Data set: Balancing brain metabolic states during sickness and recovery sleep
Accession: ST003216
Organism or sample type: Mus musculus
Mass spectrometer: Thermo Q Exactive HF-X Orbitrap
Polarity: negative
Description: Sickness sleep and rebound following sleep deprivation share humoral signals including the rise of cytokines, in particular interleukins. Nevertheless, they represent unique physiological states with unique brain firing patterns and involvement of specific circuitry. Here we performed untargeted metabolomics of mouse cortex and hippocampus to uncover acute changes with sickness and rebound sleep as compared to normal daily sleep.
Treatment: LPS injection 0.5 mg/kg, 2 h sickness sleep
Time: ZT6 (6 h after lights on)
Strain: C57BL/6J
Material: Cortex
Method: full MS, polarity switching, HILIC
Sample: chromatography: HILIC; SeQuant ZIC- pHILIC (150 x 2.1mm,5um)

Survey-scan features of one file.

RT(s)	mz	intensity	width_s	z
317	189.040	1.1e6	15	-
320	85.029	1.3e6	25	-
321	75.009	9.6e5	24	-
321	99.009	5.5e5	139	-
322	174.956	3.1e5	25	-
325	115.076	4.5e6	10	-
327	101.061	4.1e6	11	-
327	235.082	1.3e6	35	-
327	115.040	9.8e5	65	-
327	166.993	9.4e5	9	-
328	84.009	1.2e6	22	-
331	91.030	3.1e5	10	-
332	112.051	7.0e5	27	-
332	123.021	3.0e5	20	-
333	219.175	3.0e6	7	-
334	91.030	3.3e5	6	-
334	163.062	2.7e5	7	-
341	91.022	4.5e6	15	-
341	187.072	2.1e6	35	-
341	123.021	4.1e5	9	-
342	121.029	4.0e6	9	-
342	87.045	3.4e6	20	-
342	219.175	3.0e6	24	-
342	171.139	1.4e6	25	-
344	84.009	1.2e6	11	1
345	73.029	2.1e6	70	-
345	147.030	4.7e5	44	-
346	135.045	2.7e5	92	-
347	130.087	2.6e6	7	-
347	107.036	2.2e6	5	-
347	121.052	8.6e5	5	-
347	132.057	6.6e5	7	-
347	122.036	4.5e5	5	-
347	136.051	4.3e5	7	-
347	145.052	4.0e5	7	-
347	108.020	4.0e5	5	-
347	163.062	4.0e5	8	-
347	82.041	3.9e5	7	-
347	148.052	3.8e5	6	-
347	134.036	3.0e5	7	-
347	150.067	2.9e5	7	-
348	199.038	6.8e5	9	-
352	80.917	2.0e6	18	-
352	78.919	1.6e6	18	-
352	84.009	1.1e6	3	-
352	140.919	5.3e5	21	-
352	174.956	4.4e5	25	-
352	252.935	3.9e5	24	-
352	254.933	3.6e5	26	-
354	121.029	3.9e6	14	-
354	142.917	5.3e5	20	-
355	320.092	4.2e5	19	1
356	128.035	4.5e6	25	-
356	270.946	1.4e6	23	1
357	147.030	7.7e5	11	-
357	123.021	5.0e5	16	-
357	94.990	3.6e5	16	-
358	87.045	3.3e6	8	-
358	132.030	6.5e5	29	-
359	199.037	4.1e6	8	-
359	136.101	4.7e5	14	-
359	116.072	4.5e5	19	-
361	169.098	1.1e6	66	1
361	178.072	6.0e5	17	-
361	264.109	4.5e5	16	1
361	202.108	3.5e5	18	-
362	101.061	4.2e6	23	-
362	121.029	4.1e6	14	-
362	93.034	3.7e6	77	-
362	138.019	3.7e6	97	-
362	143.108	3.2e6	35	-
362	96.969	1.7e6	11	-
362	84.009	1.2e6	15	-
362	270.102	2.9e5	24	-
363	102.056	7.7e5	17	-
364	123.021	6.9e5	12	-
365	129.092	2.4e6	48	-
365	155.046	4.8e5	27	1
365	94.990	3.3e5	6	-
366	219.175	3.1e6	45	-
366	166.993	9.7e5	29	-
367	107.036	4.7e5	6	-
368	96.969	1.6e6	16	-
368	147.030	9.4e5	10	-
368	121.050	3.1e5	14	-
370	91.022	4.5e6	8	-
370	102.056	7.6e5	6	-
370	174.956	6.2e5	17	-
371	112.986	6.1e5	5	-
371	317.100	4.1e5	29	-
372	101.061	4.1e6	8	-
372	112.051	7.2e5	54	-
373	95.980	9.0e5	14	-
373	137.035	4.0e5	29	-
374	173.009	1.0e6	21	-
374	85.029	1.0e6	12	-
374	87.009	7.2e5	9	-
376	91.022	4.3e6	28	-
376	152.996	1.0e6	32	-
376	166.994	1.0e6	10	-
376	111.009	9.9e5	24	-
378	135.031	1.6e6	11	1
378	95.980	9.2e5	8	-
378	76.970	8.6e5	69	-
378	96.977	6.8e5	102	-
378	478.161	5.9e5	11	1
378	254.015	4.4e5	36	-
378	105.019	4.0e5	41	-
378	449.024	2.9e5	12	-
379	94.990	2.9e5	6	-
380	107.036	4.0e5	5	-
381	85.029	1.1e6	10	-
382	84.009	1.2e6	17	-
382	154.057	8.4e5	5	-
383	163.061	8.8e5	5	-
383	93.001	6.9e5	73	-
384	170.997	7.9e5	94	-
384	391.064	6.6e5	26	1
384	172.958	5.4e5	45	-
384	94.990	3.3e5	20	-
384	380.988	3.2e5	16	-
385	89.024	1.7e6	34	-
385	96.977	7.0e5	20	-
387	147.030	1.6e6	28	-
387	350.109	3.6e5	28	-
388	101.061	4.1e6	64	-
388	143.108	3.2e6	20	-
388	76.970	9.0e5	28	-
388	101.024	7.7e5	89	-
388	102.056	7.5e5	80	-
389	129.092	2.4e6	33	-
389	78.959	5.3e5	250	-
389	410.125	2.9e5	30	-
390	93.034	3.6e6	14	-
390	96.970	3.4e6	9	-
390	163.061	2.5e6	11	1
390	135.030	2.3e6	6	-
390	148.044	1.4e6	15	1
390	390.134	1.1e6	8	1
390	95.980	1.1e6	20	-
391	154.057	4.4e6	14	-
391	115.040	8.8e5	54	1
391	123.902	3.3e5	23	-
396	135.030	3.5e6	6	-
397	196.065	1.0e6	7	-
398	208.934	1.4e6	8	-
399	111.009	9.5e5	9	-
399	222.098	5.4e5	14	-
400	230.103	9.8e5	8	1
400	258.075	6.5e5	14	1
400	173.057	5.5e5	12	-
401	91.022	4.3e6	8	-
401	143.108	2.9e6	7	-
401	73.029	1.7e6	11	-
401	372.970	9.9e5	73	1
401	123.021	6.8e5	32	-
403	96.977	6.3e5	3	-
406	196.065	2.1e6	9	-
406	210.983	1.3e6	11	-
406	123.021	5.5e5	5	-
407	174.956	1.2e6	37	-
408	121.029	3.7e6	19	-
408	143.108	2.7e6	6	-
408	87.009	1.3e6	31	-
409	187.097	1.5e6	8	1
409	93.045	3.7e5	8	-
410	123.022	5.4e5	11	-
411	242.078	1.1e6	10	1
411	239.059	3.8e5	10	-
413	147.030	2.3e6	20	-
413	280.052	2.8e5	11	-
414	96.977	8.2e5	15	-
414	278.055	6.8e5	10	-
415	92.928	1.2e6	12	-
416	84.009	1.2e6	23	-
416	142.998	1.1e6	19	-
416	130.957	6.2e5	12	-
416	280.069	3.7e5	8	-
417	115.076	4.0e6	12	-
417	138.019	3.2e6	21	-
417	256.059	1.9e6	17	1
417	239.003	1.0e6	9	-
417	117.019	8.1e5	108	-
417	316.981	5.9e5	10	-
417	153.030	4.3e5	10	-
417	334.991	4.0e5	9	-
417	238.007	2.7e5	8	-
418	243.062	3.5e6	10	1
418	147.030	2.9e6	8	-
418	129.092	2.2e6	15	-
418	312.908	1.0e6	27	1
418	145.014	9.6e5	23	-
418	212.023	5.6e5	7	-
419	196.065	2.8e6	16	-
419	73.029	1.6e6	17	-
419	189.040	7.7e5	7	-
419	78.959	5.7e5	75	-
419	258.075	3.4e5	12	-
419	329.922	3.0e5	16	-
420	330.919	1.1e6	23	1
420	107.036	5.1e5	6	-
420	94.990	4.3e5	14	-
420	197.808	3.6e5	5	-
420	163.025	3.1e5	10	-
420	195.811	2.7e5	6	-
422	181.029	2.4e6	10	1
422	92.928	1.2e6	8	-
422	134.895	1.1e6	27	-
422	96.977	7.7e5	9	-
422	211.039	4.6e5	10	-
422	276.931	3.8e5	24	-
422	252.941	3.1e5	16	-
422	134.865	3.0e5	33	-
422	99.970	2.8e5	19	-
423	116.072	3.1e6	5	-
423	111.009	1.2e6	19	-
423	258.921	7.8e5	26	-
423	232.924	5.4e5	24	-
423	139.016	2.8e5	6	-
424	89.024	1.4e6	18	1
424	286.912	8.0e5	19	-
424	99.009	7.9e5	81	-
424	189.004	6.8e5	33	-
424	178.054	6.0e5	30	-
424	209.934	5.5e5	19	-
424	132.030	5.2e5	9	-
424	332.916	4.9e5	25	-
424	198.954	4.3e5	38	-
425	210.931	2.4e6	20	-
425	215.033	1.5e6	18	1
425	130.957	1.3e6	10	-
425	70.946	1.2e6	9	-
425	269.054	1.1e6	8	1
425	72.943	1.1e6	12	-
425	187.038	9.9e5	5	-
425	85.029	9.7e5	32	-
425	188.093	3.9e5	25	-
425	288.909	3.4e5	19	-
425	143.046	3.3e5	8	-
425	158.046	3.3e5	9	-
426	147.030	3.2e6	11	-
426	142.998	1.6e6	14	1
426	252.066	1.5e6	9	1
426	226.012	1.4e6	23	-
426	111.009	1.4e6	9	-
426	294.993	1.4e6	26	1
426	145.014	1.1e6	8	1
426	132.868	5.7e5	29	-
426	185.022	5.4e5	10	-
426	132.954	4.8e5	14	-
426	293.997	3.9e5	23	-
426	136.891	3.7e5	27	-
426	131.046	3.4e5	7	-
427	87.009	1.9e6	20	-
427	187.038	1.5e6	6	1
427	70.946	1.2e6	9	-
427	192.088	5.7e5	7	-
427	228.009	5.2e5	21	-
427	88.040	4.7e5	9	-
427	255.035	4.6e5	7	-
428	96.977	7.6e5	24	-
428	112.988	6.6e5	28	-
428	156.946	5.1e5	39	-
429	122.085	4.3e6	10	-
429	145.014	1.3e6	6	1
429	96.977	7.9e5	7	-
432	121.029	3.7e6	10	-
432	138.020	3.4e6	6	-
432	84.009	1.2e6	17	-
433	333.095	9.9e5	9	1
434	87.009	1.7e6	7	-
434	151.061	1.6e6	10	1
434	111.009	1.2e6	9	-
434	112.052	7.8e5	26	-
435	152.996	9.2e5	8	-
436	121.029	4.1e6	9	-
436	287.052	1.5e6	9	1
436	95.980	9.7e5	37	-
436	111.020	9.6e5	8	-
437	114.056	3.2e6	5	-
437	120.070	2.0e6	5	-
438	112.051	7.7e5	23	-
438	123.902	4.0e5	78	-
440	138.019	3.5e6	10	-
440	143.108	3.2e6	19	-
440	239.003	3.3e5	10	-
441	185.012	5.4e5	9	-
441	327.057	3.1e5	10	-
442	147.030	3.1e6	10	-
442	120.070	3.1e6	5	-
442	76.970	8.6e5	26	-
442	316.981	3.7e5	10	-
442	216.088	3.7e5	10	-
443	87.009	1.9e6	8	-
443	111.009	1.2e6	7	-
444	123.045	2.3e6	9	1
444	139.984	1.6e6	9	-
445	89.024	1.5e6	17	-
445	95.980	9.7e5	29	-
446	101.061	3.9e6	5	-
446	211.001	3.4e6	8	1
446	165.040	2.9e6	14	1
446	168.078	3.5e5	9	-
447	165.019	1.3e6	11	1
447	94.990	6.9e5	7	-
447	96.977	6.5e5	68	-
449	147.030	3.7e6	8	-
449	111.009	1.4e6	6	-
449	172.958	1.2e6	21	-
450	93.034	3.9e6	51	-
450	143.108	3.2e6	8	-
450	84.009	1.3e6	12	1
450	336.898	3.8e5	77	1
450	194.906	3.5e5	18	-
451	219.175	3.5e6	47	-
451	87.045	3.2e6	49	-
451	87.009	2.3e6	8	-
451	115.040	8.8e5	36	-
453	96.970	2.7e6	8	-
453	197.022	1.8e6	9	1
453	89.024	1.5e6	37	-
454	359.048	6.0e5	10	-
454	335.049	5.1e5	8	1
455	172.958	1.1e6	8	-
457	93.034	4.0e6	21	-
457	219.175	3.6e6	6	-
457	282.084	3.6e6	10	1
457	185.012	1.5e6	10	1
457	156.946	5.9e5	16	-
457	182.073	5.2e5	3	-
457	377.058	2.8e5	10	-
458	143.108	3.4e6	14	-
458	129.092	2.6e6	69	-
458	101.024	1.3e6	58	-
458	166.994	1.1e6	15	1
459	138.019	3.7e6	25	-
459	73.029	2.0e6	41	-
459	84.009	1.4e6	8	-
459	71.014	4.8e5	35	-
460	102.056	7.2e5	11	-
461	222.098	2.6e6	11	1
461	159.077	8.6e5	5	-
461	160.098	3.7e5	12	-
462	87.045	3.3e6	44	-
462	101.024	1.5e6	50	1
462	85.029	1.1e6	14	1
462	142.998	9.8e5	17	1
462	341.171	6.1e5	8	1
462	343.178	5.0e5	8	-
463	156.946	6.6e5	7	-
463	351.199	6.1e5	9	-
463	437.070	3.7e5	10	-
464	159.077	1.7e6	7	-
464	145.014	7.9e5	10	-
464	189.090	6.8e5	9	-
466	219.175	3.5e6	11	-
466	401.181	7.6e5	11	1
466	391.154	5.5e5	11	1
466	393.161	5.4e5	10	1
466	254.015	5.3e5	29	-
467	101.061	4.1e6	20	-
467	111.009	1.8e6	19	-
468	76.970	8.7e5	19	-
468	145.014	7.1e5	5	-
470	84.009	1.3e6	20	-
470	157.037	1.2e6	5	-
470	156.946	8.8e5	7	-
471	96.970	2.4e6	12	-
472	95.980	9.2e5	10	-
473	195.051	3.2e6	12	1
473	390.981	3.0e5	31	-
475	143.108	3.4e6	11	-
475	157.037	1.7e6	7	1
475	368.124	3.6e5	9	-
476	93.034	3.7e6	5	-
476	116.928	5.9e5	66	-
477	171.139	1.6e6	85	-
477	173.009	9.9e5	6	-
477	363.022	2.7e5	9	-
478	219.175	3.5e6	11	-
478	181.072	3.1e6	11	-
478	111.009	2.1e6	12	-
478	73.029	2.0e6	30	-
478	85.029	1.1e6	15	-
478	102.056	8.0e5	15	-
479	376.136	3.0e5	9	-
480	173.093	1.3e6	9	1
481	87.009	4.5e6	30	-
481	174.956	2.9e6	76	-
483	121.029	4.2e6	7	-
483	138.020	3.7e6	21	-
483	165.040	3.3e6	10	-
483	143.108	3.2e6	9	-
483	383.046	1.2e6	38	1
483	95.980	9.7e5	8	-
483	94.990	5.3e5	23	-
483	348.087	3.5e5	10	-
483	211.001	3.3e5	9	-
484	174.017	1.5e6	9	-
484	519.186	4.7e5	11	1
